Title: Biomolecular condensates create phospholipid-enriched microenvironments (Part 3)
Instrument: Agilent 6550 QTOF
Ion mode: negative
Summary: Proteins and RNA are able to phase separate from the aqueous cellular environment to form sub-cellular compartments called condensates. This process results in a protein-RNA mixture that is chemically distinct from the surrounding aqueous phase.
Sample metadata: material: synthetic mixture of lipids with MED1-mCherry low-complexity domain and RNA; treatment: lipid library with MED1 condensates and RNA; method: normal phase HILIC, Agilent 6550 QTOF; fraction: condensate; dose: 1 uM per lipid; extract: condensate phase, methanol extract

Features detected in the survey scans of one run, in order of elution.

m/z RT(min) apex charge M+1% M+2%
185.155 8.83 2.2e4 - - -
297.279 8.83 2.1e4 - - -
227.130 8.83 2.0e4 - - -
195.139 8.83 1.7e4 - - -
606.413 8.83 1.7e4 - - -
199.134 8.83 1.6e4 - - -
227.165 8.83 1.3e4 - - -
308.188 8.83 1.3e4 - - -
205.160 8.83 1.3e4 - - -
199.098 8.83 1.2e4 - - -
311.295 8.83 1.1e4 - - -
325.310 8.83 9.8e3 - - -
297.244 8.83 9.3e3 - - -
229.144 8.83 8.1e3 - - -
256.236 8.84 4.2e4 - - -
753.468 8.84 4.0e4 1 38 -
171.139 8.84 3.8e4 - - -
207.139 8.84 3.7e4 1 19 -
159.067 8.84 3.1e4 - - -
171.102 8.84 2.8e4 - - -
129.056 8.84 2.7e4 - - -
666.434 8.84 2.6e4 1 37 -
153.056 8.84 2.3e4 - - -
101.061 8.84 1.7e4 - - -
219.101 8.84 1.6e4 - - -
157.088 8.84 1.5e4 - - -
182.989 8.84 1.5e4 - - -
143.074 8.84 1.5e4 - - -
186.085 8.84 1.3e4 - - -
213.150 8.84 1.3e4 - - -
251.094 8.84 1.3e4 - - -
115.076 8.84 1.1e4 - - -
267.233 8.84 9.4e3 - - -
117.056 8.84 7.6e3 - - -
1388.413 8.84 6.3e3 - - -
241.217 8.86 4.4e4 - - -
304.115 8.86 2.8e4 - - -
307.191 8.86 1.9e4 - - -
419.173 8.86 1.6e4 - - -
279.195 8.86 1.4e4 - - -
393.267 8.86 1.2e4 - - -
191.999 8.86 9.7e3 - - -
131.071 8.86 9.5e3 - - -
381.250 8.86 8.2e3 - - -
691.397 8.86 7.5e3 - - -
407.157 8.86 7.3e3 - - -
658.404 8.86 6.9e3 - - -
115.041 8.86 6.7e3 - - -
1105.655 8.86 5.7e3 - - -
389.164 8.86 5.3e3 - - -
88.040 8.88 3.6e4 - - -
352.216 8.88 3.2e4 - - -
231.175 8.88 1.5e4 - - -
237.113 8.88 1.4e4 - - -
209.154 8.88 1.2e4 - - -
257.139 8.88 1.0e4 - - -
201.077 8.88 9.9e3 - - -
197.155 8.88 9.6e3 - - -
227.093 8.88 8.4e3 - - -
255.123 8.88 7.0e3 - - -
327.181 8.88 6.5e3 - - -
345.147 8.89 1.6e4 - - -
794.431 8.89 1.5e4 2 86 -
281.103 8.89 1.4e4 - - -
210.932 8.89 1.3e4 - - -
270.252 8.89 1.0e4 - - -
281.248 8.89 1.0e4 - - -
34.968 8.89 9.0e3 - - -
222.950 8.89 8.6e3 - - -
237.000 8.89 7.6e3 - - -
181.086 8.89 7.6e3 - - -
932.338 8.91 2.8e4 1 51 33
156.030 8.91 2.4e4 - - -
855.364 8.91 1.9e4 1 55 -
794.394 8.91 1.8e4 - - -
309.002 8.91 1.3e4 - - -
161.045 8.91 1.2e4 - - -
795.425 8.91 1.1e4 2 55 -
915.380 8.91 1.1e4 - - -
294.983 8.91 9.9e3 - - -
204.016 8.91 8.9e3 - - -
127.002 8.91 8.1e3 - - -
241.007 8.91 8.1e3 - - -
855.412 8.91 7.8e3 - - -
246.999 8.91 6.8e3 - - -
126.092 8.91 6.4e3 - - -
132.924 8.93 4.1e4 - - -
60.017 8.93 3.8e4 - - -
797.431 8.93 2.5e4 2 85 -
117.928 8.93 1.5e4 - - -
131.944 8.93 1.3e4 - - -
92.996 8.93 1.0e4 - - -
257.077 8.93 8.7e3 - - -
477.738 8.93 8.3e3 - - -
487.713 8.94 4.0e4 2 58 -
488.712 8.94 2.9e4 2 46 -
173.048 8.94 1.7e4 - - -
301.024 8.94 1.3e4 - - -
206.017 8.94 9.2e3 - - -
199.013 8.94 7.9e3 - - -
